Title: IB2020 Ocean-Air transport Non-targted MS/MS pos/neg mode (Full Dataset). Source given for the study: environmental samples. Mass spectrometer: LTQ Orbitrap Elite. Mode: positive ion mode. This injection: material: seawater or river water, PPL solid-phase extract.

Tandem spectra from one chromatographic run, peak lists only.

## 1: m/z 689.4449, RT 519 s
  197.2295 <1>
  236.2863 <1>
  346.3734 <1>
  375.2014 <1>
  533.5206 <1>
  689.4417 <100>

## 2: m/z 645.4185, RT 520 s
  300.7130 <1>
  331.1732 <1>
  545.3243 <1>
  645.4157 <100>

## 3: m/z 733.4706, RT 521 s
  733.4688 <100>
  733.6312 <3>

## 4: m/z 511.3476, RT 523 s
  116.8858 <46>
  119.8837 <53>
  138.9857 <46>
  171.0558 <47>
  172.0696 <54>
  179.8493 <52>
  179.9933 <45>
  182.0037 <54>
  186.1940 <47>
  196.2453 <47>
  207.8880 <48>
  285.2423 <100>
  286.1212 <54>
  324.8201 <53>
  330.8918 <48>
  374.8419 <49>
  489.3076 <86>
  493.3682 <80>

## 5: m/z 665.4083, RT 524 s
  171.8253 <1>
  665.4061 <100>

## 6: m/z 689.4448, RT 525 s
  547.3083 <1>
  689.4421 <100>

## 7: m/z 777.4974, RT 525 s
  777.4941 <100>
  777.6154 <3>
  777.6708 <3>

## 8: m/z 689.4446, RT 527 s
  688.4302 <18>
  689.4413 <100>

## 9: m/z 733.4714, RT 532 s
  55.0728 <1>
  152.8470 <1>
  199.0503 <1>
  274.1329 <1>
  435.2174 <2>
  437.2332 <2>
  456.9004 <1>
  523.4907 <1>
  608.9019 <1>
  726.9738 <1>
  733.4687 <100>

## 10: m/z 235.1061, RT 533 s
  111.0532 <20>
  151.0386 <50>
  152.0419 <2>
  235.1056 <100>

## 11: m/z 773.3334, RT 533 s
  463.2496 <100>

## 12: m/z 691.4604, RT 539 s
  690.4445 <12>
  691.4574 <100>

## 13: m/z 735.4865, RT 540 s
  734.4717 <14>
  735.4831 <100>

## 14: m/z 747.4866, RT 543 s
  717.4651 <1>
  718.4752 <1>
  747.4839 <100>

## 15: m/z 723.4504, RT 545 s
  81.0056 <1>
  92.9271 <1>
  103.0324 <1>
  126.8848 <1>
  131.0457 <2>
  139.0189 <1>
  142.0863 <1>
  172.8305 <1>
  189.0149 <2>
  223.0360 <1>
  334.9118 <1>
  422.0186 <1>
  431.9866 <1>
  445.7630 <2>
  447.2281 <1>
  588.9388 <1>
  723.4472 <100>

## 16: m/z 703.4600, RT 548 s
  703.4577 <100>

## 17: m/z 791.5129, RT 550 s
  61.0878 <1>
  89.0589 <1>
  100.0747 <1>
  124.9992 <3>
  152.8295 <1>
  170.0275 <1>
  226.1801 <1>
  331.7584 <1>
  384.7498 <1>
  397.7957 <1>
  423.2629 <1>
  479.2419 <2>
  480.2460 <1>
  539.3277 <1>
  599.0309 <1>
  612.3762 <1>
  665.3732 <1>
  684.0737 <1>
  757.4633 <5>
  761.4858 <2>
  791.5103 <100>

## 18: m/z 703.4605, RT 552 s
  391.1930 <3>
  392.1922 <1>
  703.4589 <100>

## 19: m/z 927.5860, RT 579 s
  61.0537 <2>
  62.9139 <2>
  132.1181 <2>
  152.9126 <2>
  164.8203 <3>
  179.7880 <2>
  213.1377 <2>
  238.2532 <2>
  248.1284 <2>
  312.6655 <2>
  376.7989 <3>
  426.2388 <3>
  634.9098 <2>
  905.3549 <2>
  927.5817 <100>

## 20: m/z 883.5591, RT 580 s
  883.5555 <100>
  883.7038 <3>

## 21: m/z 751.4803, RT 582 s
  751.4780 <100>
  751.5944 <3>
  751.6464 <4>

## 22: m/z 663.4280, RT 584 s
  663.4267 <100>
  663.5236 <3>
  663.5667 <3>

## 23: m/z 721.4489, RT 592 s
  70.9949 <25>
  89.8758 <26>
  94.0419 <25>
  139.9576 <26>
  140.1481 <25>
  150.1875 <25>
  185.0260 <29>
  200.0188 <25>
  279.7735 <26>
  291.8818 <25>
  323.9917 <25>
  468.3045 <26>
  496.4480 <26>
  521.2881 <100>
  538.6949 <30>
  611.5108 <37>
  706.2188 <28>

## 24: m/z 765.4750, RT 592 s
  53.9904 <28>
  80.9665 <27>
  89.0593 <39>
  107.8840 <28>
  124.9992 <100>
  133.0847 <31>
  147.0964 <30>
  169.0240 <62>
  172.1082 <30>
  182.8428 <33>
  394.3520 <26>
  449.2898 <29>
  457.5500 <29>
  537.0667 <32>
  565.3082 <76>

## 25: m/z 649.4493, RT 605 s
  448.2575 <1>
  649.4478 <100>

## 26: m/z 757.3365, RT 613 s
  630.4251 <100>
  631.4271 <19>

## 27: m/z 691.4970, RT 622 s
  96.1069 <1>
  99.0355 <1>
  166.1695 <1>
  228.9835 <1>
  249.7436 <1>
  390.3691 <1>
  455.0803 <1>
  563.6888 <1>
  642.1282 <1>
  681.2300 <1>
  691.4941 <100>

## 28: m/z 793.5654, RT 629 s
  793.5630 <100>

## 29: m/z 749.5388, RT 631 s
  749.5361 <100>

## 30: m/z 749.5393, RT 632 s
  749.5364 <100>
  749.6516 <3>
  749.7045 <3>
